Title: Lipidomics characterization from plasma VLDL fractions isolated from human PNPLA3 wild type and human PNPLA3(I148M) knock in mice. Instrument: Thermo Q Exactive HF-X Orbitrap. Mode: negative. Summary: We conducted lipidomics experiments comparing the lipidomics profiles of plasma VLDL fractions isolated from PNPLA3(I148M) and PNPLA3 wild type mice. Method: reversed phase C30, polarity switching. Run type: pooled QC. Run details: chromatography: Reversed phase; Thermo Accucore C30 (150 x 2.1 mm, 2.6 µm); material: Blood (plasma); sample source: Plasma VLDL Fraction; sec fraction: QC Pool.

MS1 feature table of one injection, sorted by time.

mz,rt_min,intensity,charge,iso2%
214.4825,6.50,2.5e4,-,-
843.1555,6.51,5.5e4,-,-
564.8951,6.51,4.2e4,-,-
568.8920,6.51,3.2e4,-,-
447.0641,6.51,2.5e4,-,-
548.8825,6.52,5.9e4,-,-
590.8330,6.52,4.8e4,-,-
524.8191,6.52,2.4e4,-,-
620.7988,6.52,2.3e4,-,-
524.9068,6.52,2.2e4,-,-
582.8438,6.52,2.1e4,-,-
235.9260,6.53,5.9e4,-,-
422.9364,6.53,5.2e4,-,-
474.9070,6.53,4.4e4,-,-
373.0453,6.53,3.3e4,-,-
763.0994,6.53,3.0e4,-,-
526.8162,6.53,3.0e4,-,-
766.0976,6.53,2.9e4,-,-
488.8614,6.53,2.7e4,-,-
433.1026,6.53,2.6e4,-,-
785.0974,6.53,2.6e4,-,-
473.9387,6.53,2.6e4,-,-
285.0652,6.53,2.5e4,-,-
300.9796,6.53,2.1e4,-,-
508.8677,6.54,5.3e4,-,-
504.8749,6.54,5.1e4,-,-
298.0464,6.54,4.8e4,-,-
474.9288,6.54,4.7e4,-,-
735.1742,6.54,4.3e4,1,-
783.0959,6.54,3.5e4,-,-
299.0440,6.54,3.2e4,-,-
540.8317,6.54,2.8e4,-,-
812.1011,6.54,2.6e4,1,-
845.0576,6.54,2.5e4,-,-
831.0968,6.54,2.4e4,-,-
470.9132,6.54,5.2e4,-,-
503.9067,6.54,5.2e4,-,-
576.8112,6.54,4.5e4,-,-
426.9303,6.54,2.9e4,-,-
542.8282,6.54,2.2e4,-,-
899.0514,6.56,2.4e4,-,-
214.4885,6.56,2.3e4,-,-
572.8217,6.57,5.4e4,-,-
424.9334,6.57,5.3e4,-,-
519.9185,6.57,5.1e4,-,-
517.9216,6.57,4.1e4,-,-
830.0977,6.57,4.0e4,-,-
438.9493,6.57,3.0e4,-,-
845.1548,6.58,4.0e4,-,-
488.9491,6.58,3.1e4,-,-
501.9096,6.58,2.3e4,-,-
574.8171,6.62,5.6e4,-,-
553.8800,6.62,3.8e4,-,-
532.8265,6.62,3.7e4,-,-
528.8128,6.62,2.7e4,-,-
715.1269,6.62,2.1e4,-,-
498.8655,6.63,3.5e4,-,-
490.8779,6.63,2.8e4,-,-
536.9282,6.63,2.2e4,-,-
570.8251,6.64,3.6e4,-,-
669.8536,6.66,4.2e4,-,-
564.9711,6.66,2.9e4,-,-
581.9248,6.66,2.4e4,-,-
284.2677,6.66,2.1e4,-,-
688.7969,6.67,5.7e4,-,-
583.9216,6.67,5.1e4,-,-
615.8859,6.67,2.5e4,-,-
601.9311,6.67,2.1e4,-,-
621.8764,6.68,4.3e4,-,-
828.6229,6.69,4.1e4,-,-
235.9535,6.69,2.5e4,-,-
588.9113,6.70,3.4e4,-,-
671.8508,6.70,2.7e4,-,-
210.9310,6.70,2.6e4,-,-
572.8879,6.71,2.7e4,-,-
648.8452,6.72,4.8e4,-,-
658.8301,6.72,2.6e4,-,-
743.5953,6.72,2.4e4,-,-
678.8733,6.72,3.7e4,-,-
742.6323,6.73,4.6e4,1,-
715.6134,6.73,3.6e4,-,-
839.6193,6.73,2.8e4,1,-
587.9152,6.73,2.7e4,-,-
602.9265,6.73,2.5e4,-,-
712.8344,6.73,2.3e4,-,-
493.3361,6.73,2.2e4,-,-
562.9740,6.74,4.0e4,-,-
829.6261,6.74,2.4e4,-,-
716.8287,6.75,2.8e4,-,-
635.8922,6.76,4.4e4,-,-
637.8894,6.76,2.3e4,-,-
701.8178,6.76,3.0e4,-,-
696.8218,6.76,2.5e4,-,-
706.8070,6.76,2.2e4,-,-
736.7738,6.77,3.0e4,-,-
546.9622,6.78,2.6e4,-,-
594.9386,6.79,6.0e4,-,-
644.9122,6.80,4.1e4,-,-
248.9612,6.80,3.8e4,-,-
548.9590,6.80,4.6e4,-,-
550.9565,6.80,3.6e4,-,-
699.8208,6.80,2.0e4,-,-
714.8315,6.83,3.1e4,-,-
672.8458,6.83,2.6e4,-,-
599.9343,6.84,3.9e4,-,-
734.7770,6.84,3.2e4,1,-
648.9062,6.84,2.7e4,-,-
560.9771,6.84,2.1e4,-,-
597.9373,6.84,4.1e4,-,-
703.8149,6.84,2.9e4,-,-
665.8596,6.86,4.5e4,-,-
682.8673,6.86,3.6e4,-,-
667.8566,6.87,5.8e4,-,-
355.1584,6.87,5.6e4,1,-
738.7710,6.87,2.1e4,-,-
248.9001,6.87,2.3e4,-,-
612.9480,6.93,2.1e4,-,-
210.9005,6.93,2.2e4,-,-
690.7940,6.96,3.3e4,-,-
610.9508,6.96,2.3e4,-,-
248.9874,7.16,4.0e4,-,-
248.9613,7.18,5.8e4,-,-
249.9701,7.18,3.9e4,-,-
249.0489,7.20,2.9e4,-,-
248.9582,7.20,3.1e4,-,-
248.9004,7.21,3.9e4,-,-
248.9048,7.22,2.5e4,-,-
249.0431,7.22,2.9e4,-,-
738.5247,7.26,2.3e4,-,-
239.0733,7.48,3.1e4,-,-
800.1628,7.49,2.0e4,-,-
841.1145,7.50,2.8e4,1,-
857.1153,7.50,2.5e4,-,-
209.0667,7.51,5.4e4,-,-
838.1187,7.51,2.8e4,-,-
803.2857,7.53,2.6e4,-,-
874.1837,7.53,5.3e4,-,-
239.0735,7.53,4.2e4,-,-
837.1176,7.53,3.5e4,-,-
373.0453,7.53,2.3e4,-,-
388.0978,7.54,2.9e4,-,-
919.0775,7.55,2.4e4,-,-
214.4938,7.55,2.1e4,-,-
920.1737,7.56,4.5e4,-,-
902.1174,7.56,4.4e4,-,-
839.1159,7.56,5.5e4,-,-
903.1185,7.56,4.6e4,1,49
283.0860,7.56,2.7e4,-,-
302.6015,7.56,2.1e4,-,-
285.0653,7.57,5.0e4,-,-
858.1173,7.57,2.2e4,-,-
211.0460,7.58,4.2e4,-,-
299.0264,7.58,3.7e4,-,-
875.1824,7.58,2.8e4,-,-
921.1736,7.58,2.7e4,-,-
620.7988,7.58,2.2e4,-,-
840.1166,7.59,4.0e4,-,-
224.0327,7.59,3.3e4,-,-
210.9684,7.60,3.8e4,-,-
298.0470,7.60,2.4e4,-,-
242.0558,7.62,2.2e4,-,-
714.8315,7.84,2.1e4,-,-
210.9005,8.11,2.0e4,-,-
249.0432,8.17,2.5e4,-,-
248.9583,8.20,2.2e4,-,-
248.8995,8.21,2.6e4,-,-
235.9535,8.25,2.6e4,-,-
248.9613,8.27,4.1e4,-,-
384.1965,8.32,2.2e4,-,-
248.9609,8.46,3.9e4,-,-
976.1354,8.62,3.1e4,-,-
316.0754,8.64,2.1e4,-,-
911.1374,8.64,4.1e4,1,-
913.1348,8.65,5.3e4,1,-
506.8708,8.65,4.0e4,-,-
214.5000,8.65,2.1e4,-,-
387.0975,8.66,2.3e4,-,-
248.8986,8.67,2.1e4,-,-
448.9963,8.67,3.5e4,-,-
299.0439,8.67,3.2e4,-,-
209.0666,8.67,2.8e4,-,-
211.0460,8.67,2.7e4,-,-
508.8678,8.67,2.7e4,-,-
485.9576,8.67,2.1e4,-,-
214.5034,8.68,2.6e4,-,-
242.0555,8.69,2.1e4,-,-
949.2019,8.69,4.2e4,-,-
978.1327,8.69,2.9e4,-,-
283.0860,8.69,2.4e4,-,-
373.0453,8.69,2.2e4,-,-
298.0465,8.70,4.1e4,-,-
359.0842,8.70,3.0e4,-,-
454.9000,8.70,2.8e4,-,-
919.2245,8.70,2.6e4,1,39
931.1343,8.70,2.3e4,-,-
514.2844,8.70,2.2e4,-,-
302.6019,8.71,2.4e4,-,-
299.0264,8.71,3.3e4,-,-
285.0652,8.72,5.4e4,-,-
225.0315,8.72,2.1e4,-,-
977.1354,8.73,3.0e4,-,-
884.2113,8.73,2.9e4,-,-
917.2255,8.73,2.1e4,1,-
915.1338,8.75,3.0e4,1,-
764.5511,8.75,2.7e4,1,-
553.8796,8.75,2.5e4,-,-
995.1912,8.75,4.2e4,-,-
228.9939,8.78,6.0e4,-,-
248.9878,8.82,2.7e4,-,-
248.9028,8.84,2.3e4,-,-
249.0468,8.85,2.2e4,-,-
248.9613,8.87,4.0e4,-,-
248.9852,8.91,2.2e4,-,-
702.5876,8.91,3.0e4,-,-
718.5749,8.94,4.6e4,-,-
691.5553,8.96,2.4e4,1,-
815.5620,8.96,4.6e4,1,-
701.5844,8.97,6.0e4,-,-
719.5781,8.97,2.5e4,-,-
688.7969,9.08,3.2e4,-,-
648.8452,9.14,3.3e4,-,-
249.0487,9.15,2.7e4,-,-
248.9883,9.16,4.2e4,-,-
248.9582,9.16,2.9e4,-,-
248.9852,9.18,4.7e4,-,-
248.9011,9.18,3.4e4,-,-
248.9613,9.21,4.8e4,-,-
859.5880,9.25,5.6e4,-,-
550.9561,9.42,3.0e4,-,-
248.9881,9.43,2.1e4,-,-
848.5455,9.45,3.3e4,-,-
562.9740,9.47,2.7e4,-,-
763.6044,9.55,3.2e4,1,-
248.9041,9.58,3.1e4,-,-
858.5229,9.63,5.7e4,-,-
250.1178,9.70,2.2e4,-,-
247.8367,9.70,2.1e4,-,-
353.9546,9.72,2.4e4,-,-
331.9726,9.72,2.1e4,-,-
248.9040,9.73,3.3e4,-,-
249.9701,9.74,4.2e4,-,-
875.5642,9.74,3.0e4,-,-
316.9480,9.74,2.4e4,-,-
249.0450,9.76,3.8e4,-,-
986.1563,9.76,2.8e4,-,-
248.9582,9.77,3.4e4,-,-
248.8975,9.77,3.2e4,-,-
214.5038,9.77,2.3e4,-,-
958.2307,9.78,3.4e4,-,-
987.1539,9.79,4.6e4,-,-
248.9017,9.79,3.8e4,-,-
249.0486,9.79,3.3e4,-,-
989.1522,9.79,2.3e4,-,-
845.5893,9.79,2.2e4,-,-
248.9883,9.80,5.3e4,-,-
975.2220,9.80,2.1e4,-,-
874.5610,9.80,5.4e4,-,-
211.0460,9.80,3.9e4,-,-
209.0667,9.80,3.7e4,-,-
988.1545,9.82,3.4e4,-,-
285.0653,9.82,3.2e4,-,-
299.0438,9.82,3.0e4,-,-
214.5095,9.82,2.3e4,-,-
824.5457,9.83,4.4e4,1,-
298.0463,9.83,3.9e4,-,-
733.5504,9.83,3.2e4,-,-
387.0975,9.83,3.2e4,-,-
834.5229,9.83,2.6e4,-,-
302.5981,9.83,2.6e4,-,-
727.6002,9.83,2.1e4,-,-
359.0842,9.84,4.8e4,-,-
992.2432,9.84,2.1e4,1,-
833.5193,9.85,4.3e4,-,-
974.2213,9.86,5.8e4,-,-
985.1555,9.87,2.3e4,-,-
884.5380,9.88,4.3e4,-,-
774.5294,9.88,2.1e4,-,-
948.2002,9.89,3.1e4,-,-
859.5350,9.89,2.6e4,-,-
211.0972,9.91,2.1e4,-,-
235.9535,10.12,2.1e4,-,-
851.5644,10.15,5.8e4,-,-
829.5676,10.22,2.5e4,-,-
825.5489,10.23,2.4e4,-,-
828.5641,10.24,5.9e4,-,-
824.5456,10.28,5.0e4,-,-
258.9007,10.28,2.5e4,-,-
430.0091,10.29,4.7e4,-,-
248.9612,10.30,3.5e4,-,-
248.9882,10.34,2.0e4,-,-
236.9528,10.36,3.0e4,-,-
248.9611,10.44,3.9e4,-,-
876.5215,10.46,2.1e4,-,-
562.4514,10.49,2.0e4,-,-
846.6000,10.50,3.4e4,-,-
809.5375,10.50,2.5e4,-,-
532.4597,10.50,2.0e4,-,-
563.4642,10.51,2.3e4,-,-
687.4697,10.52,2.2e4,-,-
212.9105,10.54,4.3e4,-,-
578.4462,10.54,3.0e4,-,-
808.5344,10.55,4.5e4,-,-
798.6063,10.58,2.8e4,-,-
841.5988,10.58,2.4e4,-,-
477.4083,10.59,3.4e4,-,-
248.9881,10.59,2.8e4,-,-
788.5454,10.61,2.9e4,-,-
590.4829,10.61,2.6e4,-,-
301.8886,10.61,2.1e4,-,-
813.6325,10.62,4.6e4,-,-
249.0443,10.63,2.5e4,-,-
801.5485,10.63,3.9e4,-,-
248.8995,10.63,2.8e4,-,-
248.9584,10.63,2.1e4,-,-
248.9613,10.64,5.2e4,-,-
248.9882,10.64,3.2e4,-,-
550.9563,10.65,3.2e4,-,-
310.9310,10.68,2.6e4,-,-
815.5585,10.69,2.7e4,-,-
824.6274,10.70,4.5e4,-,-
722.5877,10.70,4.3e4,1,-
551.4279,10.73,3.1e4,-,-
749.5727,10.73,4.3e4,-,-
505.4405,10.73,3.7e4,-,-
253.0828,10.73,3.5e4,-,-
699.6185,10.74,5.7e4,1,-
432.9835,10.76,5.0e4,-,-
558.8673,10.77,3.8e4,-,-
598.8564,10.77,2.7e4,-,-
568.8893,10.79,4.5e4,-,-
600.8535,10.79,3.6e4,-,-
701.6171,10.79,2.4e4,1,-
500.9674,10.79,2.2e4,-,-
493.8588,10.79,2.1e4,-,-
582.8437,10.80,2.8e4,-,-
214.5149,10.80,2.1e4,-,-
587.8409,10.80,2.1e4,-,-
534.9283,10.81,4.0e4,-,-
438.9746,10.81,3.2e4,-,-
289.0239,10.81,2.1e4,-,-
446.9992,10.82,2.9e4,-,-
540.8326,10.83,5.0e4,-,-
450.9932,10.83,4.4e4,-,-
426.9302,10.83,3.9e4,-,-
524.8194,10.83,3.6e4,-,-
473.9390,10.83,3.1e4,-,-
570.8876,10.83,2.6e4,-,-
476.9040,10.83,2.6e4,-,-
471.9420,10.84,5.7e4,-,-
488.8613,10.84,3.4e4,-,-
574.7934,10.84,2.1e4,-,-
537.8671,10.84,4.2e4,-,-
555.8767,10.84,4.0e4,-,-
538.8361,10.84,3.7e4,-,-
239.0657,10.85,3.5e4,-,-
521.9155,10.87,4.4e4,-,-
496.8495,10.87,4.3e4,-,-
620.7987,10.87,3.0e4,-,-
557.8740,10.87,2.7e4,-,-
302.5982,10.87,2.1e4,-,-
536.9265,10.87,2.1e4,-,-
526.8164,10.88,4.8e4,-,-
542.8292,10.88,4.5e4,-,-
622.7958,10.89,2.9e4,-,-
530.8103,10.89,2.6e4,-,-
528.9370,10.89,2.6e4,-,-
986.5363,10.90,3.7e4,-,-
420.9392,10.90,3.3e4,-,-
239.0737,10.90,2.5e4,-,-
918.6108,10.91,2.1e4,-,-
933.5728,10.91,2.4e4,-,-
987.5389,10.92,2.1e4,-,-
722.6194,10.93,2.2e4,-,-
211.0969,10.94,3.8e4,-,-
433.1027,10.94,3.5e4,-,-
483.9607,10.95,4.4e4,-,-
501.9093,10.95,2.8e4,-,-
551.8826,10.95,4.0e4,-,-
727.6003,10.95,3.0e4,-,-
298.0464,10.96,6.0e4,-,-
919.5521,10.97,5.1e4,-,-
467.9480,10.98,3.2e4,-,-
850.6279,10.98,2.7e4,-,-
387.0974,10.99,4.6e4,-,-
781.6324,10.99,3.5e4,-,-
214.5122,11.00,2.2e4,-,-
440.9460,11.00,2.2e4,-,-
242.0556,11.00,2.1e4,-,-
566.8922,11.01,5.9e4,1,-
299.0433,11.01,4.0e4,-,-
283.0860,11.01,2.9e4,-,-
539.8640,11.02,4.8e4,-,-
316.0751,11.02,3.3e4,-,-
527.4315,11.02,2.5e4,-,-
485.9577,11.03,4.2e4,-,-
248.9611,11.04,4.7e4,-,-
507.9002,11.05,4.7e4,-,-
590.8317,11.06,6.0e4,-,-
448.9962,11.06,5.6e4,-,-
544.8262,11.06,2.8e4,-,-
